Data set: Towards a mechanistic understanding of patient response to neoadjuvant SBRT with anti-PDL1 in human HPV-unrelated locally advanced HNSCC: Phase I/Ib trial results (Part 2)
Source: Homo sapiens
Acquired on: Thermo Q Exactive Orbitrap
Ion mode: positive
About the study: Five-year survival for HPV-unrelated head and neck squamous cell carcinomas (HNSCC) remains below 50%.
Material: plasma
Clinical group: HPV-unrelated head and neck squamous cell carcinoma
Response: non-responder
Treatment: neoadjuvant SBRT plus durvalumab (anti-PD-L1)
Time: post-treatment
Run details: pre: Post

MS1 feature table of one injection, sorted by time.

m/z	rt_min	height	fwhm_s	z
241.154	0.89	3.0e4	7	-
365.995	0.89	2.9e4	2	-
157.097	0.89	2.7e4	2	-
344.013	0.90	3.0e5	28	1
140.996	0.90	2.2e5	30	-
355.024	0.90	1.4e5	37	-
393.001	0.90	1.1e5	30	-
214.003	0.90	8.0e4	7	-
630.107	0.90	6.3e4	11	-
176.010	0.90	5.7e4	14	-
144.065	0.90	5.2e4	13	-
695.017	0.90	5.1e4	11	-
208.039	0.90	3.6e4	39	-
129.054	0.90	3.5e4	44	-
186.993	0.90	3.2e4	8	-
155.081	0.90	3.2e4	4	-
102.535	0.90	3.1e4	2	-
86.060	0.90	2.0e5	4	-
126.091	0.90	3.4e4	6	-
175.012	0.91	1.3e5	17	-
310.022	0.91	4.0e4	15	-
324.001	0.91	2.9e4	10	-
112.075	0.91	2.7e4	5	-
125.060	0.91	2.4e4	2	-
159.113	0.92	5.5e4	23	-
172.977	0.93	2.2e5	17	-
152.071	0.93	3.2e4	5	-
155.070	0.93	2.7e4	25	-
86.079	0.93	2.5e4	5	-
135.117	0.93	2.7e4	4	-
101.011	0.93	2.3e4	8	-
160.097	0.94	4.3e4	15	-
406.030	0.94	2.9e4	6	-
196.154	0.94	2.6e4	3	-
359.007	0.94	2.2e4	2	-
127.039	0.95	3.6e4	55	-
168.013	0.95	2.7e4	3	-
139.075	0.95	8.1e4	59	-
73.065	0.95	4.1e4	13	-
477.104	0.95	3.8e4	10	-
